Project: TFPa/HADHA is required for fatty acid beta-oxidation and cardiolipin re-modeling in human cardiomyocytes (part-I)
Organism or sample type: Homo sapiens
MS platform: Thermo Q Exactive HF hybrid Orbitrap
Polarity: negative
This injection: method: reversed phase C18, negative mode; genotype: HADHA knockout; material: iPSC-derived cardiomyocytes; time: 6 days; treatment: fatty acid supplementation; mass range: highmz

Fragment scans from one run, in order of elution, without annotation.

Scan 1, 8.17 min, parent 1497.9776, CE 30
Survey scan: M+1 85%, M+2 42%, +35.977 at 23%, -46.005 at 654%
1479.037 24
1268.015 26
1139.642 26
784.998 21
711.359 27
704.350 21
459.551 26
304.255 100
279.233 95
182.030 24
166.998 24
152.994 33
78.958 21

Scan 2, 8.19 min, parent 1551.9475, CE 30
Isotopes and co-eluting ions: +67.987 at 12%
981.496 11
891.086 12
418.940 11
304.255 49
279.233 100
191.339 12
152.995 21
89.087 10
80.839 12
78.958 12

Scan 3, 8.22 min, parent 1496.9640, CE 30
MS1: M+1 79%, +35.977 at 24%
1205.238 12
711.371 13
623.913 11
305.248 18
304.257 43
279.233 100
152.994 24
142.169 10
87.106 11

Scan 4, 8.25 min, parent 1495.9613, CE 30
1495.957 9
1480.818 2
879.444 6
853.437 7
415.226 7
380.924 1
313.222 1
305.248 23
304.265 4
304.225 3
279.268 2
279.233 100
279.197 2
254.943 3
245.262 1
196.805 1
171.185 2
152.995 25
134.985 2
78.958 10

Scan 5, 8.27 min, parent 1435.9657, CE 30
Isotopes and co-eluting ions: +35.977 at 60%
971.214 10
778.189 11
726.685 10
683.467 9
304.260 22
279.233 100
267.232 37
152.994 49
107.849 8
79.038 9
78.958 17

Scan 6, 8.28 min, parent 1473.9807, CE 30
1473.978 5
721.483 12
695.468 11
459.252 1
441.242 2
433.237 4
415.226 15
305.249 23
304.256 3
279.233 100
152.995 40
96.968 4
78.958 29

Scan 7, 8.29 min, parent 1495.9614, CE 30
1495.958 14
853.437 6
659.557 3
628.766 3
415.227 11
406.682 3
305.248 25
304.270 5
304.228 12
279.268 3
279.233 100
253.215 2
152.995 23
85.991 2
78.958 9

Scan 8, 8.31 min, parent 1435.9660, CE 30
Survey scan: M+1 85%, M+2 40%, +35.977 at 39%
752.129 7
712.896 6
683.463 8
415.225 8
304.264 21
304.224 12
279.233 100
267.233 32
152.994 41
125.102 6
78.958 14

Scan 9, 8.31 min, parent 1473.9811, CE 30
1136.995 1
721.488 11
695.464 11
568.380 1
441.239 2
433.236 6
415.226 15
305.248 22
304.233 4
279.233 100
279.197 2
152.995 40
96.968 3
78.958 27

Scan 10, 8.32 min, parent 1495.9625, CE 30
1495.975 8
1074.764 7
948.389 6
712.790 10
611.205 6
415.230 7
305.250 9
304.238 31
279.233 100
172.891 7
152.995 28
113.970 6
78.958 8

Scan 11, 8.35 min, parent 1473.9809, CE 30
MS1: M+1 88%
1473.979 6
1216.372 3
1132.594 4
721.472 5
712.980 4
695.473 5
415.227 12
305.249 15
304.243 17
303.234 6
281.248 18
279.233 100
202.153 3
152.995 53
104.144 3
96.969 3
89.949 3
78.958 40

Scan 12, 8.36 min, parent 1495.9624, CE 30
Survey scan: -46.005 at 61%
1495.960 21
1203.417 6
855.469 7
541.522 6
518.980 6
507.764 6
304.264 16
304.224 11
303.234 8
281.248 24
279.233 100
172.110 5
152.995 33
126.867 5
78.958 6

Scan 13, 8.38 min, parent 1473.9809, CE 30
1473.978 7
746.209 1
721.475 2
719.468 6
712.471 2
697.485 11
695.461 2
439.224 1
433.236 3
415.224 11
368.367 2
367.691 1
305.248 5
304.257 5
303.233 13
281.249 27
279.269 2
279.233 100
152.995 51
96.968 7
78.958 42

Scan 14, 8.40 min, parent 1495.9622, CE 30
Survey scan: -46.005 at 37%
1495.966 10
712.649 10
304.260 30
303.234 21
281.249 34
279.233 100
152.995 33
150.106 6
121.078 6
115.847 6
81.011 6

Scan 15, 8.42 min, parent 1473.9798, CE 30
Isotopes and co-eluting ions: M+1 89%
1473.987 10
721.486 2
719.465 5
712.481 2
697.479 7
695.457 2
484.434 1
433.235 4
417.238 2
415.226 11
369.441 1
305.251 2
304.234 5
303.233 15
281.249 31
280.237 4
279.285 1
279.233 100
279.197 2
152.995 56
104.054 1
101.003 1
96.968 5
90.995 1
85.878 1
78.958 40

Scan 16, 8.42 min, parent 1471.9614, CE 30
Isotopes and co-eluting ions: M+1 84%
1471.950 22
853.427 5
415.224 6
304.271 10
304.231 16
281.250 23
279.232 100
202.872 6
152.995 18
138.042 4
136.056 4
136.010 5
97.064 4
82.997 4
78.958 6

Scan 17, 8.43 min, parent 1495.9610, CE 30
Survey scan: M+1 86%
1495.953 15
711.363 13
505.226 12
304.251 60
292.969 10
281.250 22
279.234 100
255.738 10
205.927 10
152.995 22
138.847 10
124.116 10

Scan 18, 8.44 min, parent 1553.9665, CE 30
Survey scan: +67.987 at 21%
711.332 30
304.260 68
304.222 48
296.435 21
281.247 25
279.234 100
262.082 20
105.371 22
104.843 21
97.909 22

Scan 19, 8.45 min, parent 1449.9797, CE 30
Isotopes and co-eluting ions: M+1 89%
1449.980 7
697.481 12
695.467 12
433.236 6
417.242 2
415.226 17
281.249 23
279.233 100
152.995 37
96.968 3
78.958 28

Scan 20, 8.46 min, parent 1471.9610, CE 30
1471.966 19
855.461 8
853.443 7
591.211 1
417.242 1
415.225 10
304.264 2
304.223 2
281.248 26
279.269 1
279.233 100
279.197 2
254.943 3
152.995 27
78.958 10

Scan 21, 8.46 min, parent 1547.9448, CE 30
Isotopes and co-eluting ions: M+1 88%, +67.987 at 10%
825.158 23
716.902 25
711.289 22
518.232 19
304.257 100
298.374 21
224.096 23
146.155 19
119.437 19
111.830 24
103.599 21
89.789 19
70.862 18
70.412 22

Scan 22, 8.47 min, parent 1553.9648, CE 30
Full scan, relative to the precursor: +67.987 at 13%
1472.971 29
550.702 23
304.262 99
279.232 100
88.590 23
88.287 23
83.440 20
76.561 24
72.346 21

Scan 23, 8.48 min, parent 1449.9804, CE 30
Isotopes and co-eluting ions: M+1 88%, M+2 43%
1449.985 9
833.470 1
697.481 11
695.466 12
433.236 6
417.241 3
415.225 14
304.252 2
281.249 26
279.233 100
152.995 35
96.968 4
78.958 28

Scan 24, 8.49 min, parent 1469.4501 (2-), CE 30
1697.076 25
926.145 28
384.897 21
327.851 20
304.262 91
304.222 46
293.747 21
279.233 100
278.427 20
169.907 25
132.886 20
111.300 19
92.736 21

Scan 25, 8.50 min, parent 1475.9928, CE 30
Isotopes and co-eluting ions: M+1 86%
1475.976 9
955.220 1
831.457 1
723.497 10
723.104 1
713.242 2
713.118 1
695.467 13
443.259 2
433.238 6
415.225 20
322.212 1
307.263 20
304.255 5
281.247 1
280.237 2
279.268 1
279.233 100
279.197 2
152.995 36
125.871 1
96.969 2
78.958 26

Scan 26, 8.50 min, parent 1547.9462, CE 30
1057.062 26
711.327 39
569.958 28
436.998 30
396.763 26
341.252 32
304.263 100
234.651 32
184.175 23
160.637 22
127.420 25
108.075 24
98.062 29
91.564 21
90.709 25

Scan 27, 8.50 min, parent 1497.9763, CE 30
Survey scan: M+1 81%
1497.988 14
1117.247 7
525.847 7
415.229 8
341.679 6
307.264 31
304.259 22
279.233 100
261.156 7
226.169 7
152.995 30
85.074 7
78.958 8

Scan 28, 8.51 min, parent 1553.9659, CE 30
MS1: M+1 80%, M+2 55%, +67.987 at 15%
909.125 19
565.688 18
525.138 16
425.165 18
304.245 100
279.233 97
205.974 19
200.046 19
152.994 18
100.572 16
89.293 17
87.976 15

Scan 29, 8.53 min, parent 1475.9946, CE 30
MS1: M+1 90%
724.498 8
723.502 8
722.484 1
721.465 1
697.480 1
696.472 7
695.466 10
443.258 2
434.240 1
433.236 6
416.229 6
415.225 15
308.268 7
307.265 21
305.248 5
304.252 4
281.249 3
280.237 27
279.268 1
279.233 100
153.998 1
152.995 47
96.968 5
78.958 37

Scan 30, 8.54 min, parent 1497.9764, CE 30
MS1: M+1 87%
1497.961 11
1143.901 3
881.462 3
711.276 4
663.742 3
645.213 3
415.226 6
363.332 3
307.264 21
304.254 15
279.233 100
254.945 3
152.994 25
78.958 6
